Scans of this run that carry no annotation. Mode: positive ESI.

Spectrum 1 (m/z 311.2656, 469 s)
# ProductMz	Abund
95.088	6
105.037	38
149.028	4
149.064	100
311.264	47

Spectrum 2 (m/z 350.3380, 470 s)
# ProductMz	Abund
71.089	6
85.105	8
89.064	32
93.024	9
95.087	8
99.023	10
100.995	5
105.038	5
112.031	86
114.027	6
121.036	22
131.006	45
133.094	6
149.017	61
151.101	27
163.033	6
167.027	29
189.046	6
223.055	57
224.058	8
231.151	15
295.204	13
313.215	50
313.279	6
314.218	11
331.226	100
332.230	18
333.218	7

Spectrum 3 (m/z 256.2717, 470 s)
# ProductMz	Abund
88.078	7
102.094	9
116.972	6
135.970	10
157.982	6
158.987	4
160.982	6
164.991	20
166.990	9
168.983	5
175.985	5
188.005	7
190.007	6
192.000	6
256.272	100

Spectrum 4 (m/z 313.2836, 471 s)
# ProductMz	Abund
71.088	3
81.073	4
83.089	4
85.105	7
89.064	2
95.088	13
97.104	3
103.078	2
105.037	48
106.041	2
109.104	6
149.064	100
150.067	7
239.242	3
257.256	5
258.257	2
311.266	4
313.283	31

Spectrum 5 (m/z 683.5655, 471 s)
# ProductMz	Abund
112.032	4
223.055	3
231.150	15
350.269	31
350.771	15
351.273	4
353.277	100
354.281	22
355.283	3

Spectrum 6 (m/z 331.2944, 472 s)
# ProductMz	Abund
67.057	8
71.088	11
81.073	24
83.053	6
83.088	17
85.105	39
89.064	10
95.067	5
95.088	63
97.103	11
103.080	6
105.036	14
109.104	29
123.122	13
137.137	5
149.064	100
150.066	10
221.235	6
239.245	21
257.254	19
313.285	29
314.287	7

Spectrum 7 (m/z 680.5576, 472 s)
# ProductMz	Abund
112.032	8
121.037	3
223.055	4
231.150	28
337.115	5
350.269	61
350.771	26
351.272	7
353.277	100
354.281	15
365.147	11
366.150	3
387.254	3
677.503	7
678.505	4

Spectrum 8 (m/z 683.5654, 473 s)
# ProductMz	Abund
112.032	7
121.037	3
223.057	4
231.150	24
337.115	3
338.120	3
350.269	45
350.770	19
351.272	6
353.277	100
354.280	20
355.283	3
365.149	5
366.150	7
387.253	2
681.479	3

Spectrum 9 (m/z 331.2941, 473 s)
# ProductMz	Abund
71.089	10
81.072	9
83.091	4
85.104	11
95.089	18
105.038	19
109.104	12
149.064	100
150.068	10
239.247	7
257.255	5
313.283	5
316.311	14

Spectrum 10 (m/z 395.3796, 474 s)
# ProductMz	Abund
81.073	25
91.057	10
93.073	10
95.088	28
105.073	23
107.089	18
109.104	24
117.074	12
119.090	16
121.104	11
123.120	15
131.089	29
133.106	47
135.121	16
143.089	13
145.105	100
147.121	65
149.137	10
157.106	28
159.122	95
160.126	11
161.137	19
173.137	31
185.138	13
199.154	21
213.170	19
255.220	14
395.379	81

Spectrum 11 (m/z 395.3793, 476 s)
# ProductMz	Abund
81.073	24
91.058	13
95.089	24
105.073	24
107.089	18
109.104	22
117.073	16
119.089	17
121.105	16
123.120	16
131.089	32
133.105	59
135.120	16
143.090	14
145.105	100
146.108	12
147.121	57
149.137	12
157.105	27
159.121	94
160.125	12
161.138	23
173.137	28
185.138	12
199.156	20
213.170	15
255.218	12
395.380	71

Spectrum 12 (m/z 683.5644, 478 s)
# ProductMz	Abund
231.150	3
350.269	21
350.771	9
351.272	3
353.277	100
354.280	21
355.282	3

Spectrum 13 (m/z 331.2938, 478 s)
# ProductMz	Abund
67.056	5
69.073	5
71.089	9
81.073	9
85.104	39
95.088	51
97.104	14
103.078	6
105.035	19
106.042	5
109.105	33
110.108	4
121.100	6
123.120	20
137.137	9
149.064	100
150.066	9
151.150	8
187.155	4
221.234	8
239.243	21
257.254	13
258.258	5
275.260	5
313.280	18
316.306	5

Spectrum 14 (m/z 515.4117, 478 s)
# ProductMz	Abund
95.089	5
112.032	23
121.037	6
131.006	10
149.017	19
167.027	9
212.142	4
223.055	29
224.060	4
231.150	64
232.152	6
240.155	13
313.214	19
313.265	4
314.220	5
331.224	60
332.230	6
349.233	5
350.267	100
350.770	49
351.272	13
359.777	3
387.251	36
388.258	14
389.260	3
405.264	15
406.265	4
515.407	33

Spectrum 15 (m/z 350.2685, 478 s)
# ProductMz	Abund
95.088	5
105.036	4
112.031	13
112.995	3
121.038	6
131.006	22
149.016	37
167.028	20
223.056	17
231.149	8
239.241	4
295.204	12
313.214	39
313.283	5
314.221	8
331.224	100
332.227	22
333.230	5

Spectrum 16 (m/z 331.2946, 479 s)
# ProductMz	Abund
71.090	5
81.072	5
83.088	3
85.104	11
95.089	16
105.038	13
109.105	8
149.042	4
149.065	100
150.065	9
239.246	4
240.278	3
257.256	5
313.281	8

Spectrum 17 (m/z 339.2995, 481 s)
# ProductMz	Abund
67.058	6
69.073	14
79.057	12
81.073	20
83.088	21
91.057	6
93.073	27
95.089	43
96.092	7
97.104	31
98.106	4
105.037	35
107.089	18
109.106	11
111.119	7
121.106	22
122.111	4
125.097	6
135.121	37
136.123	6
139.115	4
149.136	19
163.080	23
163.151	6
247.255	8
265.262	10
337.114	94
339.300	100

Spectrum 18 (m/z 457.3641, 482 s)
# ProductMz	Abund
123.121	1
135.122	1
175.153	1
187.155	1
189.172	1
327.240	1
395.336	1
403.353	1
417.290	1
421.361	3
422.363	1
437.354	2
439.370	2
455.365	11
457.364	100

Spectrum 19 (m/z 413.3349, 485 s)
# ProductMz	Abund
133.104	1
147.122	1
289.127	3
290.134	1
387.242	2
401.256	2
402.266	2
411.373	1
413.335	100

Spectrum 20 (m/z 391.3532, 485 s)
# ProductMz	Abund
89.062	11
171.087	4
173.101	28
183.123	11
194.114	4
195.124	10
197.104	4
199.117	100
209.137	14
211.115	4
211.156	5
213.133	10
223.117	7
223.154	23
224.124	4
225.130	9
227.121	4
227.147	10
237.134	43
249.133	4
250.136	4
251.150	12
264.159	12
265.165	48
292.193	4
335.283	18
349.297	13
377.293	70

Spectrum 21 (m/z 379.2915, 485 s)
# ProductMz	Abund
112.031	4
145.105	4
149.016	8
339.229	18
340.229	5
357.241	10
358.244	5
379.292	100

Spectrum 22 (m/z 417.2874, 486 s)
# ProductMz	Abund
289.129	2
290.133	1
317.159	1
387.240	2
401.255	2
402.263	3
403.264	1
414.339	13
415.340	4
417.288	100

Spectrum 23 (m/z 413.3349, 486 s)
# ProductMz	Abund
159.121	1
289.129	1
413.335	100

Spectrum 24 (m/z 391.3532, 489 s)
# ProductMz	Abund
71.088	12
83.088	7
85.103	20
86.108	6
89.063	100
97.106	5
99.120	4
107.074	4
133.090	52
134.095	7
151.100	12
177.118	9
195.128	20
224.158	11
389.262	5

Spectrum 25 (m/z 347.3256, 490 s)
# ProductMz	Abund
71.087	13
83.088	5
85.105	26
89.063	100
90.066	5
107.075	7
113.135	4
123.082	11
133.088	20
151.102	19
163.084	6
179.148	7

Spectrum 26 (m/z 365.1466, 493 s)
# ProductMz	Abund
89.064	6
95.088	4
105.037	4
105.072	5
107.087	4
109.105	3
121.105	7
133.105	4
145.104	6
147.118	7
149.137	6
151.101	7
157.106	8
159.121	13
185.140	4
199.157	3
243.108	4
365.146	100

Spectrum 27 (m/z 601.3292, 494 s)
# ProductMz	Abund
159.023	1
177.034	3
179.073	12
180.076	1
197.085	1
259.042	14
260.045	1
315.106	38
316.110	5
371.133	1
397.115	1
427.196	2
443.191	4
445.210	1
471.190	10
472.193	2
489.203	1
499.259	11
500.261	3
501.274	5
502.276	1
527.253	17
528.255	5
545.265	15
546.267	5
547.273	1
599.469	1
601.329	100

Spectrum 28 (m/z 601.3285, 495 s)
# ProductMz	Abund
159.024	1
177.033	3
179.073	14
180.077	1
197.084	2
215.050	1
259.041	16
260.045	2
315.106	36
316.109	5
371.134	1
397.116	1
415.124	1
427.200	2
443.193	4
444.198	1
445.210	2
471.190	8
472.194	2
489.201	1
499.257	10
500.261	3
501.273	5
527.254	15
528.257	4
545.265	16
546.268	4
601.329	100

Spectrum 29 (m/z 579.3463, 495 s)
# ProductMz	Abund
152.999	7
162.983	7
180.995	47
181.998	2
191.015	3
199.005	11
207.012	2
216.996	6
219.011	9
235.006	32
236.010	3
237.059	10
244.992	17
263.002	100
264.005	11
275.075	3
281.014	5
291.070	4
293.123	4
319.067	15
320.070	2
337.077	3
375.130	5
393.143	6
449.209	8

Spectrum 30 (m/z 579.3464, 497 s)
# ProductMz	Abund
145.011	3
152.998	6
162.983	9
180.994	46
191.017	3
199.006	9
207.012	2
216.996	6
219.011	8
235.007	35
236.010	3
237.058	7
244.991	19
263.002	100
264.005	9
281.014	4
291.072	3
293.126	3
319.066	14
337.080	3
375.130	4
393.143	5
449.206	7

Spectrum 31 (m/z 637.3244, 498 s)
# ProductMz	Abund
147.121	8
239.053	4
295.117	2
337.033	28
338.037	3
393.097	37
394.102	6
469.130	6
525.196	31
526.198	7
581.260	100
582.263	32
583.267	6
637.325	37

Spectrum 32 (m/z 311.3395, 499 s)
# ProductMz	Abund
67.056	4
69.074	6
81.074	4
83.073	4
83.090	14
95.089	8
97.104	11
105.038	47
111.118	4
149.064	100

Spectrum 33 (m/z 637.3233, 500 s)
# ProductMz	Abund
147.120	6
239.053	3
295.118	2
337.033	26
338.036	4
393.098	38
394.100	5
469.130	5
525.195	32
526.197	9
581.259	100
582.263	33
583.266	6
637.323	39

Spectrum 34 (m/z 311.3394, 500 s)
# ProductMz	Abund
69.073	6
83.088	17
95.090	6
97.104	14
105.037	61
109.103	7
111.120	10
149.064	100

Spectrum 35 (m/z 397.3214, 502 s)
# ProductMz	Abund
81.074	5
95.088	4
107.091	3
109.104	4
121.104	3
145.105	6
147.122	3
155.090	2
157.106	3
158.079	3
159.121	3
161.136	2
171.085	15
172.090	3
173.101	100
174.104	13
187.117	5
193.198	3
197.098	3
199.118	6
213.131	6
225.132	7
227.152	3
239.148	3
379.309	15
380.321	5
381.325	3
395.307	3

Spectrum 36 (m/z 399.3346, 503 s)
# ProductMz	Abund
81.073	10
95.086	4
105.074	5
107.052	5
107.089	9
109.104	7
121.104	5
135.120	4
145.103	4
157.103	5
158.078	4
159.121	4
161.102	4
161.137	8
163.152	5
171.084	9
173.100	54
174.104	9
199.116	6
201.130	5
213.133	4
225.131	5
379.309	5
380.316	4
381.336	4
396.313	4
397.313	7
399.335	100

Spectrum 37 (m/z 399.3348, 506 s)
# ProductMz	Abund
81.073	10
95.088	5
105.072	3
107.051	4
107.088	7
109.104	5
119.088	3
123.121	4
133.105	4
137.137	3
147.122	5
149.136	4
157.105	3
159.082	3
159.120	6
161.138	7
163.152	4
171.086	3
173.100	20
173.135	3
175.115	5
215.149	3
245.234	4
379.307	3
380.317	3
381.327	4
397.317	10
399.334	100

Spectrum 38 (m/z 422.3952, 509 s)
# ProductMz	Abund
81.072	18
85.104	38
89.063	67
109.103	26
123.119	19
133.088	69
135.119	29
151.102	17
153.000	40
162.982	39
173.134	15
180.994	80
195.127	77
199.004	15
215.145	15
419.300	70
420.305	100

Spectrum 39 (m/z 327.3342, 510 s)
# ProductMz	Abund
67.057	5
69.072	4
81.073	18
83.088	10
95.088	32
97.107	5
109.103	28
116.107	5
123.120	21
137.137	10
284.302	100
285.306	23
325.205	4

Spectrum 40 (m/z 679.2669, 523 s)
# ProductMz	Abund
337.113	46
338.116	10
365.145	100
366.148	19
367.153	3
675.517	3
676.518	4
677.473	3

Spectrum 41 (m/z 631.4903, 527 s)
# ProductMz	Abund
105.037	1
115.077	3
337.245	1
419.298	1
420.316	1
629.458	3
631.489	100

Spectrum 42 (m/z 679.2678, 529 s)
# ProductMz	Abund
337.112	48
338.115	10
365.144	100
366.147	25
367.152	3
637.320	4

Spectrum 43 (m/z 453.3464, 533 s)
# ProductMz	Abund
95.087	4
109.103	3
123.118	4
145.101	3
159.121	6
171.119	4
173.137	3
175.112	4
189.131	3
193.198	7
201.132	4
203.107	3
205.129	3
217.126	4
219.144	4
229.128	3
245.123	100
246.126	16
247.132	3
369.289	8
370.292	3
393.324	6
394.332	2
417.326	3
435.333	11
437.348	4
438.330	2
453.347	85

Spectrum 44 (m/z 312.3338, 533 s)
# ProductMz	Abund
85.103	1
88.078	13
105.036	8
116.974	1
149.063	23
150.067	1
242.291	1
310.316	6
312.333	100

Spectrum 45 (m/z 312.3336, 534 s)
# ProductMz	Abund
88.078	13
105.036	24
149.062	58
150.067	5
270.284	3
310.319	6
312.333	100

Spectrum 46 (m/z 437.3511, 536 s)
# ProductMz	Abund
95.089	5
107.089	4
109.103	6
119.088	6
121.104	5
123.119	3
133.105	10
135.120	9
137.134	5
147.121	9
149.100	8
149.137	6
159.121	3
161.137	3
175.152	4
177.168	5
187.151	3
189.133	4
189.167	31
191.184	5
215.186	3
217.163	3
233.195	6
235.174	100
236.177	4
287.244	21
423.371	7
437.350	63

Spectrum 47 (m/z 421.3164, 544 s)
# ProductMz	Abund
95.088	3
109.103	3
121.103	3
135.120	2
149.136	2
152.998	5
159.120	4
162.983	5
173.134	2
175.155	3
180.993	14
187.151	3
189.007	5
199.151	2
257.194	2
281.233	2
400.375	2
407.342	2
419.293	3
421.317	100

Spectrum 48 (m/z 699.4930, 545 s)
# ProductMz	Abund
87.044	1
115.078	3
117.093	5
157.110	1
157.127	2
175.137	5
184.077	6
185.119	2
186.129	2
189.118	1
227.133	3
227.204	1
233.181	2
313.204	2
321.070	2
331.217	2
337.110	2
389.255	2
397.238	1
423.149	1
447.299	3
505.346	2
509.388	1
563.371	1
621.432	2
622.430	1
679.476	2
699.493	100

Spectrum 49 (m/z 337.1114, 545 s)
# ProductMz	Abund
83.087	3
256.272	6
298.315	27
299.319	4
335.186	5
337.111	100

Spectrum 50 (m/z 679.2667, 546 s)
# ProductMz	Abund
117.093	2
175.137	2
337.111	44
338.114	9
365.143	100
366.147	22
367.148	4
677.398	3
677.456	3

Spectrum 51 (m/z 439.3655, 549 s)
# ProductMz	Abund
81.073	4
95.086	4
107.088	5
109.101	6
119.088	6
121.104	11
123.118	8
133.104	6
135.120	5
147.118	8
149.100	5
149.137	5
159.122	4
161.135	6
163.154	5
165.131	4
173.138	6
175.149	4
187.151	5
189.168	6
233.158	9
235.174	5
287.240	6
301.222	5
355.307	8
421.355	4
437.341	6
439.366	100

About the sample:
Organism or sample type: Homo sapiens
Instrument: maXis
Preparation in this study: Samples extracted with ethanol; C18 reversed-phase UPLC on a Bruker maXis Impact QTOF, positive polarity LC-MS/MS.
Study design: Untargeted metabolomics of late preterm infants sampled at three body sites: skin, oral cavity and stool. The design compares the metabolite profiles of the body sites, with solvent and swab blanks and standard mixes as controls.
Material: feces
Method: C18 RP-UPLC maXis Impact positive mode
Clinical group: healthy late preterm infant
